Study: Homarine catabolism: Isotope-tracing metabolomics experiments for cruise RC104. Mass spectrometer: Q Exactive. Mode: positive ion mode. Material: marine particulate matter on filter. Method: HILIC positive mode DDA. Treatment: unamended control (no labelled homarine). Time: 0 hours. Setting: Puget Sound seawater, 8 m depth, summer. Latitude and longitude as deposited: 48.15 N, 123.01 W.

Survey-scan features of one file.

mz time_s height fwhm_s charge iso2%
159.0614 1462 8.0e4 61 - -
102.0222 1465 3.1e5 94 - -
143.0301 1465 1.6e5 108 - -
120.0237 1465 7.1e4 83 - -
154.9477 1465 5.2e4 38 - -
261.1430 1466 3.8e4 96 - -
236.0739 1466 3.7e4 17 - -
195.9742 1467 7.1e4 42 - -
223.9865 1467 4.3e4 38 - -
220.9193 1470 7.5e4 29 - -
219.9891 1470 4.7e4 25 - -
179.9966 1470 3.6e4 36 - -
120.9723 1471 6.6e5 7 - -
163.0326 1474 1.5e5 12 - -
222.9523 1474 4.1e4 24 1 -
95.0495 1478 1.1e6 19 - -
260.9117 1479 6.7e4 28 - -
218.9550 1479 3.8e4 23 - -
140.0167 1481 1.1e5 13 - -
326.8834 1481 3.7e4 28 - -
95.0495 1483 1.1e6 4 - -
128.9798 1483 4.3e4 8 - -
77.0392 1484 4.4e4 19 - -
164.9619 1484 3.9e4 11 - -
273.1263 1484 3.6e4 88 - -
73.5323 1485 5.9e4 55 - -
184.9198 1488 3.7e4 10 - -
162.9994 1488 3.6e4 11 - -
142.0037 1488 3.7e4 44 - -
74.0606 1490 1.1e6 16 - -
119.0816 1490 3.2e5 16 - -
129.3324 1490 9.4e4 8 - -
128.9628 1490 2.8e5 9 - -
294.9121 1490 4.2e4 10 - -
508.8346 1491 4.2e4 7 - -
138.9827 1491 4.2e4 16 - -
128.1183 1492 4.1e4 5 - -
130.0972 1492 3.8e4 11 - -
122.5471 1493 6.5e4 6 - -
128.9440 1494 3.7e5 4 - -
477.8397 1495 5.2e4 6 - -
486.8522 1496 5.4e4 13 - -
398.8840 1496 3.7e4 9 - -
637.7811 1496 3.7e4 6 - -
